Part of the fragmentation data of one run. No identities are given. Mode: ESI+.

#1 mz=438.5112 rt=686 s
217.1008:28 243.2847:32 271.1106:27 301.1790:24 301.9703:25 363.1979:25 370.2467:26 371.1627:58 372.1642:20 390.2689:29 435.3830:84 436.3318:25 436.3745:100

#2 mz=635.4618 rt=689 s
131.0735:10 146.1152:15 158.9649:27 226.9506:73 227.9506:9 249.1168:9 266.0663:10 279.1598:9 292.9389:10 362.9269:100 393.2647:11 409.2368:9 411.1860:9 430.9135:73 431.9141:15 465.2301:10 469.3289:9 470.2086:9 477.3907:10 498.9043:31 521.3044:13 523.3193:21 532.0913:9 536.5693:14 576.4993:9 582.3950:12 632.4261:11 633.4244:81

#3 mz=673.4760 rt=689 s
102.9133:5 132.9848:6 226.9460:6 347.2359:5 431.3040:5 439.1198:5 477.3631:6 495.8221:5 504.4990:5 561.3344:6 604.4611:7 605.4726:100 605.5511:9 605.6022:6 606.4789:44 607.4785:13 608.0823:6 640.4415:5 647.4450:5 669.4669:17 669.6136:7 669.9675:11 670.4655:12 671.3887:7 671.4702:10 671.5505:8 671.6772:6 673.4667:16

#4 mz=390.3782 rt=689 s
122.0939:71 144.9774:63 174.9400:77 179.0241:100 179.0773:76 190.0093:79 215.1353:61 220.1929:66 308.9879:89 314.2104:56 320.8687:86 346.7834:81 346.8649:58 388.3918:86

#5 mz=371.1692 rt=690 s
64.9823:6 93.0514:7 110.1053:6 129.1038:6 157.0735:7 158.1550:7 173.1289:6 214.2170:6 231.0830:7 238.2545:6 256.2598:6 257.2737:6 262.2601:7 270.2759:7 301.1730:12 309.8558:6 312.3272:37 312.3651:6 313.3351:12 314.3374:12 326.3053:7 326.3341:6 368.3868:94 369.2126:7 369.2551:16 369.2970:6 369.3908:100 371.1640:28

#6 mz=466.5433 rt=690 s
129.9891:18 190.9235:21 194.1536:20 214.2489:18 218.8956:21 221.1119:18 226.9539:38 227.9505:20 235.1290:17 236.1063:17 241.2735:17 242.2832:50 243.0818:18 243.2825:17 270.3084:17 271.3234:20 288.9273:18 292.1287:20 312.3179:18 385.2615:18 390.3733:18 392.1655:22 421.3457:24 426.4088:18 463.2988:24 464.3097:18 464.5194:100 464.7492:19

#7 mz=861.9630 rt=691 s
385.3058:4 494.5627:100 495.5680:38 496.5710:13 521.2925:6 604.4493:4

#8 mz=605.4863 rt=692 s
603.4595:100

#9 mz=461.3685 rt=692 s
151.0755:51 159.8919:39 165.0859:40 226.9504:100 227.9554:36 228.2284:41 228.9083:35 257.1566:49 271.8952:44 304.1502:44 350.2502:37 421.3680:38 440.2438:38 458.3260:39 458.4724:34 459.2830:51 459.3195:32 459.3887:47

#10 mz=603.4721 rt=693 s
291.1939:100 601.4532:93

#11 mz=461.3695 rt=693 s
147.0770:55 158.9660:96 175.1170:44 192.1746:48 200.9555:48 219.0984:48 221.1485:57 222.9749:41 226.9514:100 237.1052:55 257.1694:60 302.2863:41 313.2707:47 375.1572:42 377.3261:43 378.9860:42 385.2204:42 414.4090:42 421.3477:49 458.4760:45 459.2432:44 459.3022:40 459.4178:48 459.4692:42

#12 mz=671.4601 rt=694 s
136.1171:4 146.9901:5 158.9656:4 165.1249:4 220.0669:5 223.1294:4 226.9539:6 283.0840:5 291.1944:9 319.1900:4 347.2192:5 362.9318:7 435.3979:4 510.5702:5 543.3973:4 603.1589:5 603.4593:100 604.4627:47 604.5475:4 605.4724:30 606.4875:5 607.5305:7 607.6138:5 611.4011:4 633.0042:4 640.4598:5 668.6550:5 669.4691:23

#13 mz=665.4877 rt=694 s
140.8796:35 158.9642:73 187.0350:36 204.1119:68 209.0945:35 221.1929:36 226.9539:53 293.2057:31 311.2927:38 312.3044:42 347.1517:35 362.9277:100 437.2890:41 444.3320:31 500.4736:36 508.2620:33 538.3766:40 538.6213:31 547.3975:32 603.4619:46 621.4537:40 637.4650:32 648.4734:37 662.4546:48 662.7445:42 663.3600:31 663.4668:48 663.7605:59

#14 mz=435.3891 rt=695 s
177.1152:53 184.8906:49 208.0450:37 226.9457:49 228.9510:45 235.1263:36 238.9493:39 252.8696:54 297.9836:45 300.8652:49 302.1746:60 312.0489:55 320.8618:39 350.2827:37 357.1416:37 365.1841:40 371.1579:48 374.2778:42 391.3588:41 392.0046:36 433.3622:100

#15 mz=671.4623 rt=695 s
158.9651:5 226.9535:9 292.1948:4 347.2517:5 603.4576:100 604.4603:40 605.4686:11 606.4787:8 668.6260:5 669.4625:10

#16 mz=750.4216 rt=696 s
125.0555:5 226.9542:7 255.1337:7 265.1067:4 341.2629:4 352.8180:5 457.3208:4 494.5588:5 619.3653:4 647.7898:5 653.3569:4 693.3469:11 694.3714:7 709.3788:100 710.3823:43 711.1288:4 711.3798:42 712.3846:14 713.3845:7 746.8434:14 747.5198:4 747.5601:5 747.8432:21 748.5305:9 748.8455:9

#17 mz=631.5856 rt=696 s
107.0475:12 140.0727:17 146.1201:14 158.9659:37 183.0424:14 204.1546:12 226.9501:100 251.0884:13 267.1158:13 294.9294:19 313.2732:22 362.9265:40 367.2288:13 407.2856:17 430.9127:65 475.3399:13 493.3358:12 498.8959:19 500.2984:12 521.3019:14 521.3382:13 523.3163:17 565.4405:15 565.4559:12 586.4645:12 627.5176:12 628.4536:14 629.4528:51

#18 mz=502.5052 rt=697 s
136.1098:35 152.0059:32 160.9702:29 184.8885:31 185.8935:34 221.1243:33 226.9496:89 227.9568:58 247.1381:33 263.1281:30 294.9315:26 306.3187:25 309.2193:26 345.3072:28 362.9333:26 363.9324:39 367.1300:27 370.2933:26 371.1553:26 371.2856:25 374.3013:32 426.2701:33 435.3771:52 437.1757:35 458.3770:30 463.3745:28 500.3345:30 500.5165:100

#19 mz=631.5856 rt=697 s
122.0985:11 158.9646:12 179.0670:9 194.9061:8 214.1562:8 215.9302:8 226.9514:100 237.1414:7 258.0694:8 294.9385:13 347.2473:8 348.2676:7 362.9284:30 362.9825:7 418.2648:8 419.3398:8 425.9005:8 430.9170:32 488.2848:10 498.8967:14 521.3296:7 523.3304:8 530.5356:7 532.5421:7 585.4705:10 598.4319:8 628.4297:15 629.4523:38

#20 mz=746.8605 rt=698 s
106.9488:6 124.0919:7 176.0684:6 200.0929:5 200.9578:6 218.9815:6 219.0728:5 220.0546:5 226.9479:12 259.7117:6 263.1248:6 411.3234:10 420.8813:7 421.2732:6 468.2829:5 494.5603:5 503.2806:5 519.3689:7 524.9064:7 688.5339:5 693.3489:6 709.3816:100 710.3826:23 711.3741:18 714.9760:6 743.3965:6 744.5350:5 744.8415:6

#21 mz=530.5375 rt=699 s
109.1058:12 158.9698:17 189.0866:11 200.0003:10 205.1200:14 207.0995:10 226.9516:100 227.9548:10 228.2072:13 228.9523:10 259.9044:9 294.9592:13 330.9881:10 352.3984:11 357.3117:13 362.9214:12 435.3601:9 452.3613:11 460.4758:9 466.2148:10 484.3540:10 487.3582:11 489.3808:10 492.3475:11 499.3698:11 527.4382:12 528.4825:13 528.5474:21

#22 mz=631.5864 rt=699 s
122.0965:39 156.9892:15 158.9658:80 181.0830:14 221.1483:16 223.2570:18 226.8777:14 226.9512:86 266.9473:14 277.1961:20 284.8138:17 297.3320:15 305.2055:23 348.2235:16 357.2064:14 362.9268:74 395.2424:14 421.2951:16 430.9138:100 430.9955:18 449.3407:17 498.8972:34 508.6787:17 512.3651:14 530.5381:14 563.5612:15 598.4034:15 629.4559:73

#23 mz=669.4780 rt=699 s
90.9809:7 139.0411:6 158.9612:12 167.1090:6 187.0403:8 226.9506:28 235.1696:6 255.1216:7 281.2422:6 283.2578:8 291.1946:9 311.3015:12 362.9260:12 430.9147:11 547.4766:6 566.8883:9 593.4444:7 602.4207:7 603.4609:100 604.4648:55 605.4726:35 606.4845:8 626.0745:7 642.5555:6 666.4901:12 667.0233:6 667.4750:12 667.7224:8

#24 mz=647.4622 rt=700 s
207.1074:11 211.0613:20 226.0783:15 226.9485:37 261.1473:13 262.2513:20 270.3193:11 282.3177:12 297.2258:13 319.2334:23 375.1916:13 405.1937:17 405.3175:12 423.1927:26 457.1305:12 477.0865:12 479.2634:37 491.9019:15 535.3232:100 536.3229:38 537.3310:21 559.5349:13 591.3790:19 611.4154:13 643.4387:12 644.4425:16 645.3996:12 645.4745:15

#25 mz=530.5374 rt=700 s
90.9752:16 91.9533:15 158.9690:40 174.9379:18 202.0201:15 206.1272:15 226.9540:100 229.8001:14 268.3015:15 330.2755:15 360.1608:17 362.9252:18 366.9629:14 401.4413:17 439.2422:19 473.3087:15 482.5112:17 482.5518:15 495.8814:23 499.8993:22 511.4379:17 521.8257:15 527.3900:14 527.4997:17 527.5500:15 528.3409:16 528.4323:14 528.5456:58

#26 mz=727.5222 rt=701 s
107.9740:18 113.8745:21 181.0456:21 218.9173:26 226.9580:22 227.9609:19 239.1006:26 249.1318:19 252.8745:19 253.0676:36 294.1367:25 353.1568:25 361.2831:18 362.9263:23 365.1394:18 420.8926:20 477.3184:23 479.3142:18 494.5679:18 589.4333:18 651.5138:23 660.7879:26 685.4366:100 686.4382:46 687.4361:27 725.0372:30 725.5240:25 725.5988:27

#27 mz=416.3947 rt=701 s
104.0390:60 165.0578:68 177.0072:56 299.7592:65 347.1885:100 362.1724:65 373.1711:79 374.1710:65 413.2794:58 414.2224:68 414.3075:66

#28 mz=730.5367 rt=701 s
205.0801:16 251.0913:15 261.0783:16 279.0842:25 281.1022:15 294.1334:16 297.0868:14 298.1046:16 305.1704:14 362.9245:30 391.2885:17 415.2078:14 430.9179:28 477.3120:14 491.3328:15 555.4243:17 618.3922:16 621.3591:20 649.4637:16 663.9901:14 673.4597:27 686.4327:29 727.5051:69 728.0087:100 728.5103:48 728.9920:28 729.0034:14 729.0278:23

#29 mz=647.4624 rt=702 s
158.9660:7 167.0706:7 213.0750:11 226.9507:8 228.1294:7 235.1331:8 282.3138:7 294.9323:7 319.2435:13 324.2220:8 335.2287:11 349.1320:8 405.1863:7 423.1985:31 430.3643:8 461.2565:9 473.8332:7 479.2616:23 514.8774:8 535.3275:100 536.3289:52 537.3340:13 540.3870:7 547.6869:8 611.4139:11 612.2478:7 615.3879:7 644.6332:10

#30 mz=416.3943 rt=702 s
172.0919:70 210.9775:68 235.1364:70 253.0731:74 302.1516:89 324.1575:72 346.9702:66 349.3574:68 357.3047:85 375.1612:94 384.7170:100 414.2067:98 414.3013:77

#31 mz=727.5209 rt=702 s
226.9517:87 234.1732:24 264.2014:25 320.8574:36 352.0289:26 363.2224:28 385.2948:31 391.2781:56 392.3031:33 404.9175:24 409.3215:28 422.8849:24 424.8900:26 465.3180:27 477.3234:29 477.3739:35 487.3677:25 505.3641:26 524.8304:24 615.1904:26 629.3954:26 629.4703:26 685.4297:100 686.4412:47 687.4418:31 723.6279:26 725.4848:35 725.5933:41

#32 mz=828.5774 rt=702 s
158.9671:40 173.0982:44 184.0701:38 215.0254:40 226.9515:69 252.8231:35 270.1472:35 272.1627:35 284.1665:58 288.1601:57 288.9241:82 320.1898:44 334.1645:100 362.9331:98 374.1585:45 392.1676:68 477.3197:90 489.2187:38 512.4874:36 517.3183:37 520.3683:57 600.3528:49 658.4215:46 768.5360:53 770.5543:67 771.5489:48 825.5725:49 826.6095:35

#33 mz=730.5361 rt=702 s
146.1399:9 153.0531:9 158.9648:20 218.9232:9 257.1025:11 261.0833:13 274.0716:10 279.0867:18 307.1628:8 317.1353:10 346.1368:10 347.9493:11 362.9311:9 391.2767:27 426.9124:9 466.3487:9 477.3243:13 485.3580:9 525.3593:9 673.4691:11 686.4468:11 698.9224:9 726.5049:14 727.3096:13 727.5062:96 728.0093:100 728.5115:60 729.0216:12

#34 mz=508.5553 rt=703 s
116.1086:1 133.0888:1 191.1062:1 238.2558:1 256.2636:8 256.2984:3 257.2678:3 267.7223:1 270.3112:1 273.1570:2 284.2941:6 284.3347:1 287.1394:1 340.3499:2 371.1628:2 372.1658:3 378.8316:1 421.2258:1 424.8639:1 439.1488:2 463.3832:2 465.0610:2 483.4055:2 505.2842:1 505.4131:2 506.4418:2 506.5577:3 508.5479:100

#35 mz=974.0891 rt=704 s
158.9618:10 226.9523:27 289.9243:6 362.9246:10 363.7121:6 363.9243:8 373.9063:6 389.2616:6 430.9163:15 456.3661:7 466.5336:49 467.5410:16 468.5459:6 494.4568:6 494.5674:100 494.7666:6 495.5709:32 508.5498:7 532.9115:7 550.3074:7 576.8704:6 604.8566:7 664.3504:6 702.8763:9 790.4385:6 807.2470:6 971.6733:8 972.5425:7

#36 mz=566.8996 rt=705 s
90.9990:16 138.1329:13 159.0036:43 218.1285:10 227.0058:90 284.2044:11 295.0078:18 295.2973:10 347.3387:25 363.0126:100 366.3272:12 382.4201:11 401.4503:10 421.4080:10 431.0222:44 432.0347:16 434.9877:10 439.2520:11 466.6503:9 519.5402:13 520.7007:18 521.7170:10 528.4635:9 530.6569:14 552.4808:11 564.5968:10 564.7440:19 564.7900:16

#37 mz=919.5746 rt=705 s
146.1508:35 165.0975:37 174.0678:35 216.2077:39 227.0078:94 259.1656:42 288.9889:57 306.2571:33 420.2936:42 476.3932:54 477.4187:35 494.6879:46 513.4080:35 560.3807:57 565.7541:34 591.4014:100 604.6094:43 638.0375:34 643.0687:35 646.7172:35 790.1683:39 797.7096:35 832.7512:63 902.8462:35 916.8277:72 917.7534:43 917.8099:53 917.8535:96

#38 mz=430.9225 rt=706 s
90.9952:6 159.0014:35 184.9417:5 227.0064:100 228.0054:11 234.2690:6 248.1971:6 311.3646:8 343.2235:5 363.0094:4 390.4649:5 411.4802:4 427.4096:5 428.3295:7 428.4717:5 429.3165:6 429.4212:11

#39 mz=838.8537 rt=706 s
146.1557:10 151.1093:11 159.0038:17 218.1609:11 226.1986:9 227.0051:100 236.0847:10 295.0057:14 348.8128:9 363.0143:22 365.0335:9 373.2456:9 431.0219:28 432.0153:11 453.4107:9 497.4822:11 499.0240:11 525.3986:9 555.4128:11 556.9990:11 567.0256:40 593.5876:9 605.6180:9 635.0305:18 703.0422:29 704.0479:12 771.6773:9 835.7643:9

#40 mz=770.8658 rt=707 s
109.1082:9 138.0628:10 151.1363:11 157.0570:13 159.0004:34 227.0067:100 228.0008:12 251.2283:10 266.0274:10 275.2158:11 279.2646:11 319.3663:10 363.0108:27 371.2722:10 394.2782:10 429.4361:10 431.0189:60 494.6742:10 499.0224:30 567.0262:34 635.0256:21 636.0341:26 663.5634:11 754.9882:11 767.6781:11 767.8007:10 767.9636:11 768.8652:12

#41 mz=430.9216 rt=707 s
158.9629:26 226.9509:100 227.9563:10 349.2636:4 363.1003:6 429.2411:8 429.3183:4

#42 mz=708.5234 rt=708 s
147.1201:6 201.0877:6 226.9492:6 303.2933:6 348.3606:6 362.9247:8 383.1371:10 404.9170:7 439.0875:6 439.2044:24 439.2491:9 440.2036:8 462.4373:7 495.2641:100 496.2688:32 497.2691:9 551.3265:73 552.3268:23 607.3860:15 608.3950:8 663.4495:84 664.4536:28 665.4670:18 704.5090:7 705.5222:11 706.4893:8 706.5380:12 706.6262:9

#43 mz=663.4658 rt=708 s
99.0885:23 124.1252:16 147.0477:22 149.0328:19 153.0577:16 158.9847:17 226.9516:68 294.9351:17 327.0793:38 362.9279:46 383.1405:17 394.0089:18 430.9174:25 439.2017:69 440.2054:45 489.3215:24 495.2657:100 496.2680:34 497.2662:21 525.1894:22 550.8612:17 551.3423:18 566.8719:16 607.3901:37 659.6043:25 660.5986:26 661.4027:16 661.4574:41

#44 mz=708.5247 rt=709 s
226.9552:5 439.2003:18 440.2025:8 495.2655:100 496.2693:35 497.2678:6 551.3257:54 552.3317:18 553.3334:8 607.3878:16 608.3856:9 643.1146:4 663.4514:98 664.4534:49 665.4575:12 704.5010:5 705.4688:4

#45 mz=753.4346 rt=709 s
94.0653:7 208.1341:5 269.1033:4 313.2841:4 362.9281:5 393.2429:4 397.2816:4 441.2871:4 607.2888:4 685.4354:100 686.4371:40 687.4397:8 693.3344:6 709.3789:30 710.3821:23 711.3775:20 712.3742:22 749.5008:8 749.5504:11 750.5026:5 753.4242:8

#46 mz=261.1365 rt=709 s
133.9596:67 156.8893:73 174.8613:67 178.9896:79 185.1239:88 188.9852:88 190.9845:100 249.1345:79 259.0227:81 259.1092:77

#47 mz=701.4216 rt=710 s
119.0860:8 158.9643:25 221.1161:7 226.9526:72 227.9522:8 228.9640:8 243.9432:8 266.0805:10 294.9350:13 362.9293:28 367.2722:8 430.9122:100 431.9242:8 498.8994:26 500.9148:10 566.9012:16 592.3955:9 598.4045:10 599.5001:8 601.3333:7 631.4938:11 634.8983:16 670.4667:8 685.4360:11 698.4826:40 698.9833:22 699.5037:9 699.7328:9

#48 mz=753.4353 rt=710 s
319.0730:4 619.4916:5 685.4366:100 686.4380:36 687.4424:14 688.4594:5 693.3372:5 694.3381:5 709.3834:25 710.3915:13 711.3800:15 712.3889:11 713.3919:4 749.5010:7 750.5193:5 751.5117:4

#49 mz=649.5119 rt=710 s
146.0582:10 151.0389:11 195.0957:9 198.0442:10 207.0970:10 207.1371:13 211.0629:26 226.9516:12 243.9432:10 250.1602:11 256.1687:9 259.1228:11 292.2018:11 309.1888:10 319.2223:10 320.2291:10 363.1922:10 378.8999:10 407.2747:13 430.9125:10 446.8986:11 464.4001:10 467.5311:9 535.3151:17 537.3299:14 646.5064:10 647.4464:100 647.5197:20

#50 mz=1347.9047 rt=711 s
685.4368:100 686.4398:49 687.4411:15

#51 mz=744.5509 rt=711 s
159.0855:22 187.0726:17 205.0870:35 207.1011:27 215.0757:18 223.0971:16 226.9552:29 233.0809:23 251.0922:100 252.0951:22 269.1028:36 288.1300:15 296.8696:16 308.1526:23 324.1826:18 383.1499:15 384.1359:24 408.1591:17 463.2348:17 495.2709:21 572.4029:18 663.4650:23 684.5223:19 685.4288:17 687.4856:67 688.4816:29 742.5289:26 742.6094:17

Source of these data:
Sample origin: Cyanobacteria
Mass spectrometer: maXis
Preparation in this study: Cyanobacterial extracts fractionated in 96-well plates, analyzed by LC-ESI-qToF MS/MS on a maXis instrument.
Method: LC-ESI-qToF MS/MS, maXis
Dataset: Cyanobacteria
